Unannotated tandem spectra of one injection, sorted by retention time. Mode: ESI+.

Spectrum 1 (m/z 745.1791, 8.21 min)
strong (>30%): 745.1829
medium (5-30%): 184.8861 200.9546 222.1328 331.2350 336.9199 337.1018 364.2490 388.8735 496.8423 679.4651 699.0862 742.6040 743.5301

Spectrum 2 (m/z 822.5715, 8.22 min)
strong (>30%): 226.9515 822.5676
medium (5-30%): 158.9635 201.0367 280.8934 320.8667 321.1936 363.9111 438.2832 496.3345 554.3802 614.6861 820.5830 820.9046

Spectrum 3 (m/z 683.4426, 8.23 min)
strong (>30%): 184.8871 190.9237 243.9422 337.1009 338.1075 365.1244 366.1392 385.0297 385.2292 415.1586 680.6595 680.9363 681.4606 683.4345

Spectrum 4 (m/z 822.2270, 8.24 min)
strong (>30%): 822.2379
medium (5-30%): 99.0820 157.1244 158.9630 173.0690 226.9581 244.9698 346.7946 408.2746 416.8523 454.8826 488.5091 679.4741 786.5180

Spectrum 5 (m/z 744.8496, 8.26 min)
strong (>30%): 744.8495
medium (5-30%): 99.0751 175.1357 177.1134 200.9557 447.2936 467.3029 476.3447 530.8054 613.6332 700.9675 740.1684 741.9781 743.1841

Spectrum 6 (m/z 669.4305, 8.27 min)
strong (>30%): 669.4319
medium (5-30%): 87.0440 599.4255 666.9503 667.4529
weak (<5%): 81.0302 88.0469 90.9756 226.9548 600.4315 601.4208 621.4171 622.4109 646.4278

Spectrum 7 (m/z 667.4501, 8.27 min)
strong (>30%): 226.9504 599.4302
medium (5-30%): 87.0431 200.1208 203.1261 415.2453 600.4357 621.4225 622.4139 646.4321 646.9243 664.4438 664.4758 667.4501

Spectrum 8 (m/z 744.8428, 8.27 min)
strong (>30%): 200.9525 744.8403
medium (5-30%): 87.0487 157.1048 216.9290 233.1812 320.8607 389.2649 414.7733 540.8978 583.9107 737.5035 742.4465 743.1895

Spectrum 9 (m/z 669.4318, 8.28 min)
strong (>30%): 669.4302
medium (5-30%): 87.0434 599.4250 666.9503 667.4487
weak (<5%): 145.0823 203.1320 226.9510 229.1441 258.1612 261.1715 600.4335 621.4210 646.4302

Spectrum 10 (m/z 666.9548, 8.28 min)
strong (>30%): 87.0453 599.4315 666.9558
medium (5-30%): 145.0867 163.1278 184.8878 200.1170 226.9474 591.3661 600.4610 646.4370 646.9365 647.4306 663.4449

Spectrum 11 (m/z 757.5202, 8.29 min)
strong (>30%): 757.5188
medium (5-30%): 125.0997 158.0176 178.0618 184.8913 216.9203 226.9237 226.9537 290.9154 346.7884 432.9708 440.9472 754.4940 755.5468

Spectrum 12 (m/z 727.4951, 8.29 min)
strong (>30%): 727.4905
medium (5-30%): 99.0860 115.0713 175.1133 175.1315 184.8886 186.1268 330.2314 337.1031 339.1110 563.3701 599.4299 631.5125 725.0183

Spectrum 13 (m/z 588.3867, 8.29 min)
strong (>30%): 588.3825
medium (5-30%): 87.0447 158.9587 184.8892 218.9200 226.9539 331.2189 338.9126 367.1273 585.2145 585.3499 585.4798 586.4370 586.8246

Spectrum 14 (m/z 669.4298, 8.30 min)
strong (>30%): 669.4306
medium (5-30%): 87.0447 229.1407 666.9528 667.4563
weak (<5%): 81.0310 200.1207 203.1326 226.9516 287.1847 362.9253 599.4299 600.4271 666.8983

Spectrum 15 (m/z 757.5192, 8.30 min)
strong (>30%): 757.5200
medium (5-30%): 365.1332
weak (<5%): 175.1307 184.0721 213.1116 214.1371 218.9163 226.9492 366.1374 420.8806 566.7455 755.0590 755.5005 755.5526

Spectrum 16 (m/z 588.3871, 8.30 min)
strong (>30%): 588.3868
medium (5-30%): 90.9771 157.1245 184.8870 196.1067 215.1738 303.1122 362.8378 381.7521 535.4498 544.3647 565.3710 565.8892
weak (<5%): 198.0397

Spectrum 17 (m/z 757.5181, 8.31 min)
strong (>30%): 757.5214
medium (5-30%): 365.1360 755.0435
weak (<5%): 117.0913 128.9515 175.1321 226.9539 366.1394 563.5696 668.6719 750.2050 754.5228 755.4982 755.5694

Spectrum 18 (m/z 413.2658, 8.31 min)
strong (>30%): 413.2704
medium (5-30%): 80.9493 129.0506 137.1333 140.9755 206.8945 216.9253 276.8740 301.1372 343.2070 346.9985 353.1924 411.3076 411.3420

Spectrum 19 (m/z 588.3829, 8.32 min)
strong (>30%): 588.3853
medium (5-30%): 99.0838 157.1228 177.1168 184.8891 226.9514 232.1025 264.1756 585.4291
weak (<5%): 79.0573 456.8318 522.8329 524.8163 586.4182

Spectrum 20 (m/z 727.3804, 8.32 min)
strong (>30%): 337.1040
medium (5-30%): 115.0772 116.0827 184.8876 201.1460 226.9480 252.8800 338.1095 524.8182 614.7974 724.0048 724.3897 724.7569 725.4708

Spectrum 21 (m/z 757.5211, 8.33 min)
strong (>30%): 757.5213
weak (<5%): 115.0769 117.0896 157.0956 184.8895 200.9542 226.9478 352.8929 365.1453 505.3353 603.4091 721.4839 755.0394 755.5555

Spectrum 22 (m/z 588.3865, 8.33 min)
strong (>30%): 588.3878
medium (5-30%): 235.1553 252.8750 565.3131 565.3782 585.9452
weak (<5%): 82.0362 181.9496 233.1747 371.2363 403.0855 443.3229 451.3818 515.3433

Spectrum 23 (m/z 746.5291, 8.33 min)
strong (>30%): 117.0893 744.8412
medium (5-30%): 99.0829 101.0968 175.1387 176.1352 186.1235 200.9529 215.1490 226.9510 233.1763 244.1700 744.1801 746.5190

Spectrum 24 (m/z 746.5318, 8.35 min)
strong (>30%): 117.0902 175.1351 744.8448
medium (5-30%): 81.0339 157.1035 186.1225 215.1431 244.1629 273.1818 302.2114 505.3350 737.5027 743.1973 744.4987

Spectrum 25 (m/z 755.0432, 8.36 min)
strong (>30%): 99.0833 117.0902 175.1253 244.1644 273.1873 302.2113 313.2049 365.1407 437.1943 505.3284 679.4609 746.3462 747.5289 755.0468

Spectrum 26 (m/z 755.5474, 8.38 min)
strong (>30%): 117.0897 184.8904 215.1397 226.9501 244.1643 273.1875 331.2206 365.1388 448.2978 487.3213 746.4949 746.5338 751.5148 752.5234

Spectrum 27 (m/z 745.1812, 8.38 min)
strong (>30%): 117.0892 186.1232 745.1855
medium (5-30%): 157.1058 184.8879 215.1453 226.9484 233.1768 244.1697 291.2161 621.4272 680.4755 738.5023 743.5272

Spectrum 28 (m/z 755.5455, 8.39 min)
strong (>30%): 755.5474
medium (5-30%): 117.0910 158.9615 175.1373 186.1208 226.9533 233.1714 447.3056 563.3794 621.4222 737.5076 746.5312 752.5184 754.0345

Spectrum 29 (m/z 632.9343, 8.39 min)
strong (>30%): 226.9503 632.9339
medium (5-30%): 313.1971 362.9256 365.1450 369.2260 619.9402 631.4164
weak (<5%): 117.0901 158.9398 200.9535 333.2346 429.2855 621.4418

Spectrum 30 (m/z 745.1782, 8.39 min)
strong (>30%): 745.1800
medium (5-30%): 99.0802 158.9621 159.1385 186.1247 215.1461 226.9497 233.1769 244.1661 273.1855 389.2531 390.2493 621.4174 679.4645

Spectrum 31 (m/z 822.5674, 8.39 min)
strong (>30%): 822.5702
medium (5-30%): 184.8898 198.9414 226.9488 370.2226 409.2675 438.2863 525.3498 546.3727 641.4080 758.0208 807.4210 820.5845 820.9307

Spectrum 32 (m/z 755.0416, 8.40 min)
strong (>30%): 755.0468
medium (5-30%): 115.0770 175.1350 186.1196 215.1493 226.9566 534.3987 563.3648 649.4351 733.9688 737.4937 737.5402 747.0104 753.4780

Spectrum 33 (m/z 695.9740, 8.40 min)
strong (>30%): 146.9875 200.1207 226.9571 230.9323 258.1678 273.1655 287.1885 420.8855 475.2904 625.8609 640.9214 675.4525 692.4956 695.9799

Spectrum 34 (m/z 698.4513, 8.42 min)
strong (>30%): 698.4536
medium (5-30%): 87.0440 226.9499 695.9799 696.4803
weak (<5%): 158.9628 203.1321 229.1376 287.1911 399.2454 430.9143 442.3329 675.4564 675.9408

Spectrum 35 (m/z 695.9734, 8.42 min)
strong (>30%): 87.0441 226.9503 337.1041 675.9456 695.9794
medium (5-30%): 203.1254 258.1660 287.1836 287.6903 341.1945 646.9452 648.9584 675.4458 692.4624

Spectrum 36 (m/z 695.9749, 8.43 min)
strong (>30%): 87.0430 226.9543 695.9744
medium (5-30%): 117.0936 157.1107 200.1238 262.1695 337.1026 420.8844 421.8972 675.9470 692.4526 693.4461 693.5140

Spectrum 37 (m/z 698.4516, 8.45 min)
strong (>30%): 698.4522
medium (5-30%): 87.0445 695.9688 696.4736
weak (<5%): 81.0300 200.1173 226.9482 430.9150 646.4138 647.4316 675.4507 675.9474 676.4585 695.2196

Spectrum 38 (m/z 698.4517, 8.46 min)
strong (>30%): 698.4533
medium (5-30%): 695.9742 696.4808
weak (<5%): 87.0446 117.0897 226.9476 233.1738 287.1849 337.1055 362.9308 430.9182 675.4448 675.9456 687.6749

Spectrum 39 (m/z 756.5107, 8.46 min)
strong (>30%): 756.5159
medium (5-30%): 159.1205 184.0717 216.9211 226.9512 244.1721 273.1783 360.7586 389.7794 488.8678 503.3114 564.3834 753.5096 754.5142

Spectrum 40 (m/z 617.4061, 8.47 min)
strong (>30%): 617.4089
medium (5-30%): 206.1395 226.9527 313.1990 615.3367
weak (<5%): 184.8856 206.2001 302.1583 337.0967 496.8285 614.9374 615.4404 615.5236 615.5736

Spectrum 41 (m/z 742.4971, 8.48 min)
strong (>30%): 742.4985
medium (5-30%): 81.0278 184.0803 184.8887 200.9547 214.1469 215.1561 255.1581 362.9262 435.2964 604.3981 679.4737 731.5302 740.5210

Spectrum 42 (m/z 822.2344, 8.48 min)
strong (>30%): 822.2360
medium (5-30%): 175.1333 216.9172 226.9475 344.9130 383.2667 389.2537 409.2696 447.2927 682.8191 786.5390 787.0376 795.5499 820.5709

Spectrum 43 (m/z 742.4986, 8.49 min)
strong (>30%): 742.4984
medium (5-30%): 75.0439 175.1314 186.1373 200.9531 331.2219 337.1042 447.2871 561.3693 621.4195 719.4946 740.0126 740.5153
weak (<5%): 365.1692

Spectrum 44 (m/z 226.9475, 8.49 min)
strong (>30%): 90.9763
medium (5-30%): 117.9797 158.9644 169.1402 184.9744
weak (<5%): 127.1528 225.1412

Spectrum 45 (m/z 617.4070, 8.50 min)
strong (>30%): 617.4084
medium (5-30%): 81.0311 226.9526 227.9555 242.8634 264.1899 293.6994 337.1068 337.8887 614.9306 615.5759
weak (<5%): 293.1933 305.8764 594.3996

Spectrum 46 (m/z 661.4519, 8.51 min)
strong (>30%): 661.4547
medium (5-30%): 184.8886 226.9490 235.1605 320.8589 658.9782
weak (<5%): 87.0452 157.1237 158.9670 252.8808 456.8278 524.8126 650.4569 659.5482

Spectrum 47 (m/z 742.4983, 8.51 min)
strong (>30%): 742.4988
medium (5-30%): 87.0433 197.1210 226.9500 233.1752 267.1754 286.8646 305.8746 331.7235 505.3246 661.2958 719.4969 737.5027 740.0206

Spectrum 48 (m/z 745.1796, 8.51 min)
strong (>30%): 742.4988 743.0027 745.1794
medium (5-30%): 117.0894 158.9628 226.9503 287.1997 719.4925 737.5055 741.4900 741.9850 743.5120
weak (<5%): 286.8714 742.4149

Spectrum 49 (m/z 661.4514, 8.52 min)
strong (>30%): 661.4531
medium (5-30%): 252.8769
weak (<5%): 158.9634 184.8914 206.1397 215.1514 226.9502 310.8382 320.8676 323.0483 407.0610 456.8412 658.8911 658.9714

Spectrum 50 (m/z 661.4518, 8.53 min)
strong (>30%): 661.4510
medium (5-30%): 658.9728 659.4871
weak (<5%): 81.0266 99.0788 157.1208 184.8907 294.9374 380.7677 388.8518 414.7649 522.8378 603.4138 659.9468

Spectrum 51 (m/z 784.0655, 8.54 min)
strong (>30%): 784.0598
medium (5-30%): 87.0462 99.0812 158.9648 186.1252 226.9560 233.1725 252.8748 331.2003 365.1338 621.4216 737.4949 781.5286 781.5846

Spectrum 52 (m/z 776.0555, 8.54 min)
strong (>30%): 117.0915 215.1418 226.9505 233.1712 273.1876
medium (5-30%): 81.0302 118.0937 175.1318 186.1205 244.1635 331.2281 389.2621 545.3834 773.5692

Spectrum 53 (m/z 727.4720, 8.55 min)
strong (>30%): 727.4760
medium (5-30%): 87.0428 725.0006 725.4987
weak (<5%): 81.0296 115.0752 117.0887 200.1232 226.9558 229.1379 258.1619 388.8492 524.8265 704.4829

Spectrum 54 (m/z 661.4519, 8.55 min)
strong (>30%): 661.4540
medium (5-30%): 184.8889
weak (<5%): 87.0988 158.9655 160.9221 200.1249 206.1432 388.8506 388.8762 456.8471 457.8415 564.5999 658.9745 659.5059

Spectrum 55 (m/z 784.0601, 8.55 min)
strong (>30%): 117.0932 186.1249 226.9524 233.1716 244.1684 389.2444 505.3271 776.0453 784.0660
medium (5-30%): 158.9703 302.2035 337.1133 679.4556 737.5023

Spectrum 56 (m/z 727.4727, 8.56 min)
strong (>30%): 727.4724
medium (5-30%): 87.0433 724.9939 725.4952
weak (<5%): 117.0899 200.1236 226.9503 355.2523 704.4730 704.9664 724.0002 724.5012 725.1383 725.8252

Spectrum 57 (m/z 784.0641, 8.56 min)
strong (>30%): 784.0647
medium (5-30%): 117.0914 158.9603 175.1327 226.9486 233.1703 244.1725 273.1871 365.1385 389.2567 447.2957 505.3388 622.4285 781.5843

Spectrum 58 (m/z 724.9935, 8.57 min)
strong (>30%): 87.0433 704.4832 704.9717 722.5043 724.9935
medium (5-30%): 101.0977 184.8847 216.9213 226.9497 475.2862 524.8337 589.3696 683.4379 685.4232

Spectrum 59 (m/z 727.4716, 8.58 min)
strong (>30%): 727.4724
medium (5-30%): 87.0447 724.9926 725.4958
weak (<5%): 108.0839 175.1216 184.8864 200.1178 203.1239 229.1441 420.8815 592.8239 704.4630 724.8259

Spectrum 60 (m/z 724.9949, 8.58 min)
strong (>30%): 87.0433 704.9676 724.9951
medium (5-30%): 81.0295 90.9756 184.8872 218.9214 229.1431 258.1583 374.2644 652.4326 675.4461 704.4626 705.4735

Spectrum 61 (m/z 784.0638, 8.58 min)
strong (>30%): 81.0327 175.1280 302.2079 365.1329 563.3821 784.0529
medium (5-30%): 233.1737 244.1647 271.1499 273.1817 389.2506 448.3031 775.5428 780.8255

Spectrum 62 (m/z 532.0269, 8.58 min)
strong (>30%): 226.9486 532.0250
medium (5-30%): 129.9853 158.9617 280.8865 333.2000 346.7824 362.9337 371.7395 445.2888 472.3898 529.8786 530.3220 530.3918

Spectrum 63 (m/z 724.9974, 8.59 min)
strong (>30%): 724.9961
medium (5-30%): 87.0436 175.1297 200.1226 203.1253 226.9465 287.1851 592.8167 652.4565 675.4308 704.4695 704.9820 705.4583 723.0190

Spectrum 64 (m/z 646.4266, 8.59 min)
strong (>30%): 337.1066 646.4257
medium (5-30%): 90.9758 157.1203 158.9610 216.9235 226.9507 235.1573 551.8683 611.3842 644.4579
weak (<5%): 180.1108 282.0005 623.4145

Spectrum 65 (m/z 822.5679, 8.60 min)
strong (>30%): 787.0416 822.5739
medium (5-30%): 226.9520 786.0392 786.5405 786.9715 787.5480 788.0483 820.5912 820.9222
weak (<5%): 216.9199 447.2809 641.4214 764.0630

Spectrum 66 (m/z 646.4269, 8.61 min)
strong (>30%): 646.4279
medium (5-30%): 337.1063 643.9476
weak (<5%): 157.1143 206.1252 226.9509 252.8768 331.2565 342.8752 623.9413 642.9387 643.9008 644.3354 644.4656

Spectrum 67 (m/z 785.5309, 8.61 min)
strong (>30%): 785.5332
medium (5-30%): 117.0937 226.9504 365.1372 366.1393 621.4225 783.0582
weak (<5%): 157.1215 175.1320 215.1430 233.1767 389.2672 563.3672 737.4921

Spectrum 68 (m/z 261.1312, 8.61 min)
strong (>30%): 261.1301
medium (5-30%): 90.9788 121.0667 245.1648
weak (<5%): 148.0790 220.0823 259.2726

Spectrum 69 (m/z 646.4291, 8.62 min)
strong (>30%): 646.4295
medium (5-30%): 337.1049 643.9507
weak (<5%): 81.0106 117.0881 158.9644 184.8913 226.9508 252.8814 371.2341 443.3072 514.8033 644.4428 644.6125

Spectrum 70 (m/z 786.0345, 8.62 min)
strong (>30%): 365.1393 786.0370
medium (5-30%): 184.8873 213.1118 215.1512 226.9533 332.2329 337.1126 389.2427 447.2866 737.5107 783.5383 784.0614 784.5303

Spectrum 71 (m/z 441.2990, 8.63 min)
strong (>30%): 441.3002
medium (5-30%): 133.0865 161.0204 184.8875 238.9527 273.0538 304.9792 308.9561 353.2837 371.1507 371.8621 407.3788 439.3547 439.5074

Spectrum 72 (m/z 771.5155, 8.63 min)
strong (>30%): 226.9492 771.5234
medium (5-30%): 99.0841 117.0891 175.1311 186.1294 430.9036 744.8549 745.1855 745.5140 745.8549 746.1840 749.0110 769.5457

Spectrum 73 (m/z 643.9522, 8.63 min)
strong (>30%): 623.9231 640.4160 640.9166 641.4294 643.9449
medium (5-30%): 81.0345 134.9842 177.1232 184.8905 289.0436 337.1059 344.2241 625.9145 641.2959

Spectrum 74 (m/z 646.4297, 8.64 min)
strong (>30%): 646.4280
medium (5-30%): 337.1061 643.9495
weak (<5%): 157.1194 184.8859 226.9536 324.9963 509.3772 520.8430 611.8847 643.4211 643.4781 644.4563 644.4746

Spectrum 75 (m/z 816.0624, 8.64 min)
strong (>30%): 816.0635
medium (5-30%): 87.0436 117.0901 247.8291 273.1980 467.3187 505.3299 525.3613 583.4005 641.9413 786.0266 786.5518 787.0450 814.5309

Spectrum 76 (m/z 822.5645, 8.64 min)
strong (>30%): 822.5697
medium (5-30%): 226.9502 325.2180 786.5420 787.0419 820.5970 820.9230
weak (<5%): 371.2369 380.7477 409.2755 496.3290 785.5273 786.0209 815.5605

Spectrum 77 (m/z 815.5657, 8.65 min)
strong (>30%): 815.5627
medium (5-30%): 117.0914 200.9525 226.9527 325.2181 786.5381 813.5933
weak (<5%): 115.0762 235.1584 267.1793 430.9225 447.2810 785.5228 813.0861

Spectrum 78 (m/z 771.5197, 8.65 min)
strong (>30%): 771.5183
medium (5-30%): 226.9492 337.1058 362.9241 430.9165 498.9085 566.8932 744.8479 745.1786 745.5204 748.5186 749.0251 769.5429 770.0094

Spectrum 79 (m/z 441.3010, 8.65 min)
strong (>30%): 441.2967
medium (5-30%): 135.0045 143.0905 146.0951 206.8881 220.9613 262.0520 307.3334 315.1934 316.1619 371.1707 383.2153 406.2134 438.7702

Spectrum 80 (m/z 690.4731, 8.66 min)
strong (>30%): 690.4773
medium (5-30%): 115.0756 218.9213 226.9496 286.8192 337.1157 352.8785 420.8935 488.8699 656.5808 661.4732 669.9452 686.7768 686.8118

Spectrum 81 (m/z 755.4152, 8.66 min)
strong (>30%): 337.1044
medium (5-30%): 87.0444 184.0732 184.8959 200.9519 216.9227 226.9551 338.1045 365.1369 380.7654 495.8248 751.5171
weak (<5%): 339.1055 346.7859

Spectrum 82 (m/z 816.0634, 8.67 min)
strong (>30%): 816.0654
medium (5-30%): 813.0825 813.5854 814.5432
weak (<5%): 117.0925 175.1339 226.9505 244.1645 325.2207 438.2872 525.8518 612.4025 786.5389 814.0859

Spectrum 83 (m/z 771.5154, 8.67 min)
strong (>30%): 771.5116
medium (5-30%): 184.8904 226.9468 243.1612 362.9242 430.8774 430.9084 745.1823 745.5226 745.8563 749.0219 760.5383 767.4728 769.5280

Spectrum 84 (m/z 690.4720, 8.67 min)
strong (>30%): 690.4776
medium (5-30%): 157.1275 206.1353 216.9209 218.9234 226.9490 371.2419 420.8779 434.8687 488.8793 573.8571 687.9942
weak (<5%): 215.1619 490.8746

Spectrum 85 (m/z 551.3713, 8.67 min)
strong (>30%): 551.3678
medium (5-30%): 80.9475 82.9464 89.0658 90.9771 108.0862 117.0904 129.9842 216.9259 224.0420 282.2679 414.8376 458.8420 549.3909

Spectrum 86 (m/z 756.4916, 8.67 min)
strong (>30%): 337.1020 756.4944
medium (5-30%): 87.0456 158.9688 252.8782 338.1058 727.4454 754.5164
weak (<5%): 81.0322 218.9178 233.1665 339.0983 692.8197 754.8521

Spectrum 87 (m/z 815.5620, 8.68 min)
strong (>30%): 815.5629
medium (5-30%): 813.0850 813.5859
weak (<5%): 117.0901 157.1210 184.8892 255.1550 273.1884 305.8700 325.2202 362.9353 438.2936 496.3340 795.5418

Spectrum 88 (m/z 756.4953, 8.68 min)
strong (>30%): 337.1046 756.4924
medium (5-30%): 87.0428 338.1066 754.0160 754.5234
weak (<5%): 99.0803 244.1612 287.6881 441.3002 690.4640 733.4911 734.4947 754.8629

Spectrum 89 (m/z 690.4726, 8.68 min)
strong (>30%): 690.4745
medium (5-30%): 128.9518 226.9540 420.8702 687.1288
weak (<5%): 157.1220 158.9530 352.7982 352.8948 413.2687 490.8608 505.3221 602.7692 687.9857

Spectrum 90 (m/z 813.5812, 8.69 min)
strong (>30%): 226.9525 233.1752 677.4509 813.5844
medium (5-30%): 81.0314 305.8627 359.2405 371.2403 447.3116 487.3228 495.3416 496.3263 505.3376 810.6078

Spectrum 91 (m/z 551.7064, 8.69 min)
strong (>30%): 551.7076
medium (5-30%): 81.0315 138.1286 298.3556 299.3573 328.2897 336.9373 404.0885 412.1953 437.2829 506.7594 516.8646 540.1557 548.5977

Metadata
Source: Homo sapiens
Acquired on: maXis
Study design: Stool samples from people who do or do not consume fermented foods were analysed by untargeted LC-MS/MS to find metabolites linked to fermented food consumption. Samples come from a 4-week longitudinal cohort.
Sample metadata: material: feces
Data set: Danone fermentation study
Tags: fecal, fermentation, fermented foods
